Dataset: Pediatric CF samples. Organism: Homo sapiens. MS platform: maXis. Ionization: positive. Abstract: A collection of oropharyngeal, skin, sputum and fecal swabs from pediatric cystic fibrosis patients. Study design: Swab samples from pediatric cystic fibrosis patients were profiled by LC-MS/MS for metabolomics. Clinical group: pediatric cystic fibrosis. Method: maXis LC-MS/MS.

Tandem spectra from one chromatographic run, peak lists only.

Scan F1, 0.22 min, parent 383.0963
Mass	abundance
355.109	7
333.245	5
225.062	12
207.048	5
201.041	6
200.046	7
199.045	23
181.031	8
149.059	100
105.033	40

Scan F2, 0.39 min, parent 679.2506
Mass	abundance
367.137	2
366.139	20
365.134	100
339.106	3
338.107	9
337.103	50

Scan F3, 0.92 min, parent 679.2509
Mass	abundance
367.139	4
366.138	26
365.135	100
338.106	11
337.104	58

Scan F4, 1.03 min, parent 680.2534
Mass	abundance
677.752	1
636.999	2
632.878	1
601.045	1
596.881	2
567.910	2
546.352	1
475.033	2
442.769	1
442.078	2
436.811	1
427.112	1
369.143	2
367.197	1
367.148	3
366.135	22
365.135	100
344.971	2
338.105	7
337.103	58
327.235	2
285.064	2
243.114	2
239.091	2
174.085	1
164.073	2

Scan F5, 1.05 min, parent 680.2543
Mass	abundance
678.646	2
659.691	2
580.814	2
576.939	2
516.713	2
509.067	2
502.977	2
461.843	2
456.980	2
455.321	2
451.377	2
440.886	2
418.802	2
411.346	2
367.142	5
366.138	16
365.134	100
365.078	2
365.031	2
338.107	12
337.103	52
285.067	2
211.095	2

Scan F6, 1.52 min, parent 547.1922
Mass	abundance
517.384	4
480.943	6
456.996	4
385.069	5
365.133	7
355.331	5
349.214	4
342.847	5
339.104	4
338.113	22
337.103	100
296.890	5
233.081	16
204.886	4
164.917	6

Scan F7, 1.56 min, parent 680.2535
Mass	abundance
635.885	3
629.611	2
628.639	2
595.855	3
592.854	2
553.171	2
540.895	2
513.351	4
494.943	3
477.288	3
470.041	3
430.751	3
416.248	4
391.011	2
390.939	3
367.140	7
366.138	26
365.905	3
365.212	3
365.135	100
339.109	4
338.103	16
337.104	52
308.027	2
243.094	3
225.067	2
150.125	3

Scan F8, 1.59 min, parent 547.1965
Mass	abundance
502.948	4
492.844	4
486.217	4
484.786	8
474.759	5
433.966	4
427.682	4
424.444	5
423.840	7
410.952	4
408.206	5
380.885	5
371.807	5
342.847	5
339.117	6
338.103	24
337.239	6
337.176	4
337.104	100
335.130	4
300.839	5
279.016	4
234.082	4
233.076	11
215.002	5
164.918	6

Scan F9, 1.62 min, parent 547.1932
Mass	abundance
528.744	5
492.023	5
484.913	4
460.086	8
444.119	6
414.786	7
410.877	5
393.066	7
369.105	5
365.132	7
339.104	6
338.096	18
337.102	100
310.010	7
297.066	5
259.963	5
253.013	5
233.075	10
224.982	4
223.023	7

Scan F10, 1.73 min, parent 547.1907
Mass	abundance
496.881	6
454.958	5
450.940	5
449.834	5
415.855	5
411.028	5
365.716	5
355.101	5
353.009	6
338.103	22
337.104	100
331.208	5
327.016	6
315.973	6
292.943	6
252.992	12
245.058	7
233.079	16

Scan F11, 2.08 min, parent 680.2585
Mass	abundance
636.937	2
622.723	2
604.363	3
594.986	3
584.121	2
556.953	2
546.711	2
402.805	2
400.784	2
373.075	4
371.146	3
367.105	2
366.140	25
365.263	4
365.135	100
365.067	3
339.105	6
338.105	12
337.285	3
337.106	55
337.042	4
243.100	4
208.093	3
200.052	3

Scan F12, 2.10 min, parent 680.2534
Mass	abundance
638.079	2
631.204	2
627.153	2
551.445	2
542.925	2
523.044	3
424.773	2
418.986	4
406.846	2
367.146	6
366.139	18
365.135	100
365.066	2
339.109	2
338.105	4
337.103	39
334.811	2
244.106	3
226.896	3
217.068	2
183.062	2

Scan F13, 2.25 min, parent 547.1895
Mass	abundance
505.183	6
453.129	5
442.798	6
392.368	8
387.001	6
339.332	8
338.104	42
337.105	100
321.968	6
311.248	5
234.074	6
233.076	18
197.009	10
149.057	10
138.978	8

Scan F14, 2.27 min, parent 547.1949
Mass	abundance
502.273	9
495.113	8
481.105	5
447.910	6
433.095	6
429.904	7
407.054	8
398.031	7
392.929	11
385.033	7
371.045	6
356.100	6
339.099	8
338.106	32
337.146	6
337.105	100
296.950	7
261.110	7
237.054	6
235.068	8
234.097	8
234.070	6
233.073	26
233.041	7
202.015	7
149.056	6

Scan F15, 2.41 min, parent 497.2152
Mass	abundance
487.057	4
442.480	6
441.120	4
439.344	5
433.927	7
377.056	7
376.047	7
375.828	4
370.934	5
364.915	5
348.812	4
338.109	26
337.103	100
325.204	5
297.863	6
283.044	5
277.032	6
267.160	11
167.976	6

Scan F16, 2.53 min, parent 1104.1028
Mass	abundance
943.948	6
794.818	6
747.768	5
654.831	8
644.700	6
633.321	7
574.761	8
516.934	5
338.120	10
337.105	21
233.081	7
209.082	11
183.097	100
181.086	8

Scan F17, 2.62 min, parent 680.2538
Mass	abundance
572.945	1
535.177	1
502.949	1
493.802	2
490.913	1
486.985	1
486.779	1
447.126	2
414.757	2
387.010	2
367.872	1
367.147	2
366.139	17
365.203	2
365.134	100
365.089	2
359.433	1
340.115	1
338.841	2
338.109	15
337.104	50
336.829	2
257.915	2
244.097	1
243.095	1
234.084	1
183.095	2
165.081	2

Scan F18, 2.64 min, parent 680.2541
Mass	abundance
625.030	1
604.728	1
524.751	2
486.822	1
484.996	3
472.868	1
462.863	2
457.894	2
451.045	2
442.843	2
435.871	2
427.785	1
425.188	2
418.804	2
396.199	1
376.864	2
367.138	3
366.139	29
365.135	100
352.902	2
339.108	3
338.107	7
337.103	63
337.047	2
243.096	3
233.082	3
181.045	1

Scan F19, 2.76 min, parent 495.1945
Mass	abundance
478.050	5
464.814	7
440.971	8
424.947	8
395.878	6
384.022	8
338.130	12
338.100	13
337.101	100
335.984	9
325.058	7
305.217	7
303.114	6
296.132	6
295.179	6
290.891	6
280.143	7
280.063	6
258.084	6
257.048	9
249.102	7
226.018	5
197.081	9

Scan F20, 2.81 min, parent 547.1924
Mass	abundance
544.186	3
535.956	3
511.107	3
490.294	2
422.087	2
412.431	3
410.012	3
403.023	3
388.099	2
371.955	3
367.204	4
365.135	4
349.073	2
343.097	3
339.113	10
338.105	13
337.104	100
315.031	2
303.109	3
286.064	3
247.969	2
233.078	5
231.110	3
229.100	3
216.035	3
196.137	3
164.919	3
147.080	3

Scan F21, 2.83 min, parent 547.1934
Mass	abundance
463.085	3
409.046	3
407.063	3
390.200	3
377.067	4
366.148	3
365.133	9
357.023	3
344.202	4
338.104	23
337.104	100
329.117	3
326.079	4
321.097	3
319.010	3
311.060	3
289.101	3
279.032	4
276.955	4
275.004	4
262.064	3
237.066	3
235.094	3
234.081	9
233.077	15
220.933	3
169.006	4
150.063	3

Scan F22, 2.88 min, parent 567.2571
Mass	abundance
521.129	8
469.039	6
405.048	6
394.961	6
375.913	7
367.020	7
366.139	16
365.138	100
359.072	7
359.040	7
347.953	8
339.115	6
337.100	17
327.182	7
327.056	6
313.019	6
301.161	6
263.045	7
253.137	14
252.130	12
251.124	60
225.107	32
219.019	8
207.130	6
192.059	11
183.043	8
145.058	8
109.023	8

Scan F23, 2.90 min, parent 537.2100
Mass	abundance
517.091	2
458.886	2
448.202	3
438.015	2
410.053	2
405.008	4
402.042	3
399.660	2
395.139	3
370.979	2
367.264	2
365.138	4
362.972	3
359.944	3
339.117	7
338.158	3
338.106	16
337.103	100
280.990	2
277.142	4
269.096	3
267.121	2
262.970	2
230.958	2
226.106	3
225.111	14
173.056	3
115.045	5

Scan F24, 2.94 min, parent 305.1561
Mass	abundance
305.156	100
275.084	5
269.200	6
261.031	5
256.892	5
233.070	7
217.076	7
215.017	5
201.101	6
199.023	5
195.040	6
194.126	5
179.006	6
176.054	5
167.069	5
164.112	5
161.027	5
160.992	6
157.062	10
152.028	7
151.043	5
149.941	5
137.059	14
124.046	5
122.033	6
97.068	7
91.056	5
86.977	7

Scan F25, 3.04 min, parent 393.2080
Mass	abundance
393.208	100
375.171	6
369.114	7
350.036	7
313.046	6
309.148	7
294.032	7
282.087	8
281.111	8
267.084	7
241.037	6
233.076	6
221.065	9
215.022	10
209.081	7
209.023	7
205.081	9
205.040	9
198.014	6
181.048	8
179.010	7
167.070	9
149.018	7
143.048	8
142.979	8
140.040	7
121.065	7
95.047	6

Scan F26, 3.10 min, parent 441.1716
Mass	abundance
441.175	100
438.245	4
395.038	3
361.152	4
358.241	3
339.226	3
300.086	3
290.113	3
280.127	4
279.116	5
273.983	3
267.122	4
251.123	8
242.131	4
241.143	8
237.093	4
229.065	4
220.126	3
194.978	5
185.095	3
185.040	13
184.040	4
167.068	4
165.092	4
158.024	3
144.100	3
131.047	4
125.097	4

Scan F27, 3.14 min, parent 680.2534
Mass	abundance
594.322	1
585.153	1
533.676	1
407.999	1
376.894	1
367.152	1
366.137	24
365.134	100
338.106	8
337.103	53
337.058	1
276.015	1

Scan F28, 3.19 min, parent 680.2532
Mass	abundance
435.142	1
393.066	1
369.183	1
367.150	2
366.138	24
365.135	100
364.985	1
339.108	1
338.108	7
337.102	49
251.110	1
243.093	2
196.035	1
163.077	1
160.985	1

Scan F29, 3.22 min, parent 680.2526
Mass	abundance
613.462	1
404.778	1
368.159	1
367.145	2
366.134	19
365.135	100
338.106	8
337.102	46
326.938	1
307.148	1
295.112	1
233.074	1

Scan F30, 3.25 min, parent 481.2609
Mass	abundance
481.257	100
446.934	3
435.223	3
403.060	3
397.070	3
338.106	8
337.100	19
329.357	5
319.995	4
316.098	3
284.152	5
281.137	8
279.052	6
269.131	4
261.062	3
259.090	3
245.111	3
243.054	3
239.124	5
235.108	3
217.050	3
199.999	3
195.095	3
192.096	3
165.092	3
153.021	3
150.067	3
105.034	3

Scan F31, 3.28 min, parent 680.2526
Mass	abundance
658.335	1
575.798	1
439.227	1
409.200	1
402.093	1
397.114	1
369.230	1
367.140	5
366.139	20
365.201	1
365.134	100
338.105	9
337.103	56
283.118	2
267.159	1
243.096	2
225.019	1

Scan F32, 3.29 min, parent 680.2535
Mass	abundance
652.097	1
498.774	1
444.935	1
428.159	2
423.025	2
417.003	1
414.482	1
367.141	2
366.194	2
366.140	28
365.135	100
339.711	1
339.115	2
338.107	9
337.105	52
320.123	2
309.306	1
298.117	1
284.846	1
265.099	1
251.122	1
235.104	2
91.059	1

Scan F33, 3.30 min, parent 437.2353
Mass	abundance
437.233	100
389.179	11
383.144	7
366.129	7
355.099	6
346.683	6
343.089	8
340.092	7
337.145	6
308.173	8
277.723	6
275.121	6
275.075	9
265.147	8
253.106	7
251.122	14
250.125	9
239.117	8
237.114	8
233.087	6
231.039	9
209.074	9
206.090	9
187.075	11
167.073	9
163.087	9
159.129	6
124.054	10

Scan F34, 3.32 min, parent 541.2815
Mass	abundance
541.285	100
524.281	16
523.268	49
479.190	6
424.975	6
365.142	9
347.141	6
337.103	20
332.078	7
329.086	12
320.977	6
319.132	7
306.114	8
305.097	6
295.148	14
270.090	8
268.073	6
267.156	9
267.055	6
257.071	6
242.143	7
209.076	10
201.103	6
198.052	6
191.067	6
181.049	16
179.001	7
152.985	7

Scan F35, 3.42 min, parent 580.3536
Mass	abundance
527.295	3
523.270	5
389.117	3
388.147	5
387.151	4
365.141	6
339.109	4
338.105	16
337.103	100
323.139	4
308.027	4
301.125	3
269.145	3
268.175	5
267.153	44
267.117	7
266.152	4
265.138	47
233.083	3
208.097	3
207.096	21
191.037	3
179.107	4
173.051	3
167.074	8
167.033	3
139.039	4
87.044	7

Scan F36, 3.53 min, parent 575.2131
Mass	abundance
575.205	77
573.208	9
469.041	7
374.151	7
365.133	100
338.107	24
337.102	79
326.164	9
309.173	7
307.180	8
307.097	7
305.096	8
283.096	9
269.170	9
265.154	9
263.130	10
261.109	19
247.097	7
242.098	9
229.076	8
225.157	8
212.133	7
201.046	7
165.127	10
149.061	12
139.051	8
135.044	7
131.068	7

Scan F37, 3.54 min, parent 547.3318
Mass	abundance
545.200	7
509.145	4
470.246	5
455.149	6
430.979	5
398.205	5
339.107	8
338.106	19
337.103	100
323.134	5
321.134	8
307.026	4
304.106	4
293.027	4
267.153	5
267.123	4
254.151	4
251.121	12
249.077	5
248.092	4
233.113	5
233.081	10
199.049	7
181.046	6
160.021	4
151.111	4
149.059	4
124.036	9

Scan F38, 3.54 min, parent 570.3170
Mass	abundance
570.318	31
562.719	8
523.255	9
461.469	6
456.063	8
445.986	8
427.095	10
426.929	10
402.085	7
391.143	6
365.140	8
353.054	8
341.158	7
337.110	8
325.147	6
311.146	7
300.088	6
254.145	6
250.109	8
249.110	100
219.072	6
216.090	7
204.081	10
197.058	8
193.037	7
181.048	8
167.068	13
140.050	7

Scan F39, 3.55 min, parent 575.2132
Mass	abundance
575.210	81
540.835	8
483.124	8
460.240	8
435.089	8
379.710	7
366.133	17
365.132	100
356.103	8
349.105	16
338.108	31
337.104	90
329.149	8
319.017	7
263.131	11
261.106	40
255.042	8
251.121	10
250.109	9
226.155	7
207.143	7
181.069	8
181.048	12
179.070	7
176.066	9
165.058	7
147.045	8
95.052	9

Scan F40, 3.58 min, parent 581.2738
Mass	abundance
523.266	4
517.168	1
464.513	1
426.172	1
401.650	1
365.133	3
354.997	1
350.124	1
339.108	2
338.107	6
337.103	35
325.165	1
323.140	1
301.131	2
269.161	4
268.160	18
267.155	100
266.143	3
265.139	7
265.115	2
257.067	1
249.096	2
243.103	1
218.160	1
169.058	2
149.071	1
127.113	1
97.030	1

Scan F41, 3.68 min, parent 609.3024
Mass	abundance
606.224	2
547.171	2
454.205	2
377.120	3
371.001	3
368.219	3
367.173	3
366.139	2
365.136	23
342.125	3
338.169	2
337.101	16
309.132	3
308.168	2
296.150	4
295.147	6
293.136	5
269.103	2
268.158	19
267.156	100
266.141	2
265.138	7
261.109	2
243.103	2
237.115	3
134.065	3
109.102	3
95.086	2

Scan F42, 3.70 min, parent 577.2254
Mass	abundance
577.221	56
517.277	8
431.165	15
387.119	9
380.905	9
366.136	15
365.186	10
365.136	67
343.109	9
338.101	13
337.157	8
337.104	100
307.145	11
293.138	11
286.094	8
267.155	92
265.137	47
264.124	9
263.124	18
261.110	41
259.089	10
231.049	10
225.118	8
225.012	9
183.053	8
139.114	9
139.077	9
113.060	10

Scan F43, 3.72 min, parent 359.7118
Mass	abundance
349.177	6
335.245	6
325.129	6
307.049	7
294.058	10
287.146	6
275.077	6
265.183	5
255.131	6
247.091	6
245.039	6
237.056	8
217.093	6
215.024	9
194.034	8
193.088	6
187.119	5
182.050	5
181.049	28
181.012	6
169.119	5
164.079	26
163.075	100
160.041	7
133.084	7
127.113	10
105.033	78
97.058	7

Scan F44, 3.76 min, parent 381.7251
Mass	abundance
380.173	42
379.206	48
379.170	45
365.147	49
359.692	88
359.181	91
355.096	47
321.114	100
317.184	50
307.140	44
273.042	44
267.156	43
263.106	53
249.090	58
233.087	51
218.104	54
215.015	50
201.041	44
197.012	75
186.075	47
179.002	47
177.112	52
163.104	49
143.092	50
127.090	41
125.018	56
111.045	51
89.058	53

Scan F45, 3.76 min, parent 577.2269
Mass	abundance
577.225	100
531.020	3
530.232	3
427.165	3
396.081	3
395.175	4
366.140	5
365.137	27
338.107	10
337.101	47
335.196	4
321.178	3
319.119	5
312.079	3
309.002	3
308.155	3
307.155	5
277.098	3
269.088	3
267.158	8
266.141	7
265.140	37
263.124	12
261.107	8
261.074	3
253.054	3
191.074	3
181.047	3

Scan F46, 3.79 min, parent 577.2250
Mass	abundance
577.226	24
563.189	4
522.285	4
431.166	5
366.138	4
365.132	34
350.075	4
349.154	4
339.109	5
338.143	4
338.106	11
337.103	71
327.095	5
313.064	4
309.164	6
307.166	5
302.069	4
266.143	11
265.140	100
263.120	12
261.102	9
261.017	4
259.084	5
235.129	4
225.145	5
207.139	4
163.069	5
131.082	5

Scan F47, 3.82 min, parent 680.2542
Mass	abundance
635.136	1
600.677	1
565.049	1
506.017	1
444.089	1
435.058	1
409.217	1
367.206	3
367.144	3
367.103	1
367.066	1
366.139	25
365.193	2
365.135	100
365.074	1
363.139	1
359.094	1
351.186	1
343.177	1
338.109	12
337.104	59
323.007	1
307.150	1
258.959	1
223.102	1
215.054	1
180.066	1
163.080	1

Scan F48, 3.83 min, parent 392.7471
Mass	abundance
391.176	76
390.196	73
375.214	86
347.146	51
319.143	52
311.112	58
285.061	81
257.074	61
256.096	48
251.036	53
242.082	65
240.057	46
239.090	68
225.059	100
211.164	47
203.048	51
201.086	46
193.157	51
193.080	51
175.074	75
175.027	48
167.072	68
151.076	47
145.104	65
135.099	47
134.088	50
133.085	96
98.978	57

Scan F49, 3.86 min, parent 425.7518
Mass	abundance
424.249	24
423.231	17
407.143	20
403.717	33
403.209	31
391.209	20
339.824	17
301.181	17
293.106	17
276.112	16
262.142	17
240.098	17
239.111	35
223.014	19
210.118	20
199.004	22
195.015	17
193.085	29
192.090	19
188.100	17
178.115	22
177.110	100
167.069	29
144.078	38
133.086	90
131.090	20
126.095	17
89.060	63

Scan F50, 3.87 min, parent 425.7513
Mass	abundance
424.215	20
423.195	24
387.193	19
375.217	26
329.091	16
297.103	18
294.132	23
284.137	18
277.145	18
265.161	22
257.120	16
238.038	16
225.147	28
225.102	21
221.131	21
219.099	24
211.088	22
193.085	35
192.074	22
180.990	21
177.151	16
177.112	44
167.070	91
163.078	16
151.055	16
133.088	100
133.066	27
89.058	18

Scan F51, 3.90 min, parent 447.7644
Mass	abundance
446.189	34
445.189	27
431.245	20
391.147	20
331.223	20
303.061	19
285.150	19
279.974	21
276.162	19
265.162	25
265.139	21
252.127	19
245.061	19
221.137	26
218.097	18
210.102	17
207.064	16
205.053	21
199.145	16
195.130	16
183.050	20
177.111	69
176.040	17
164.919	20
163.037	26
149.062	16
133.085	100
89.060	38
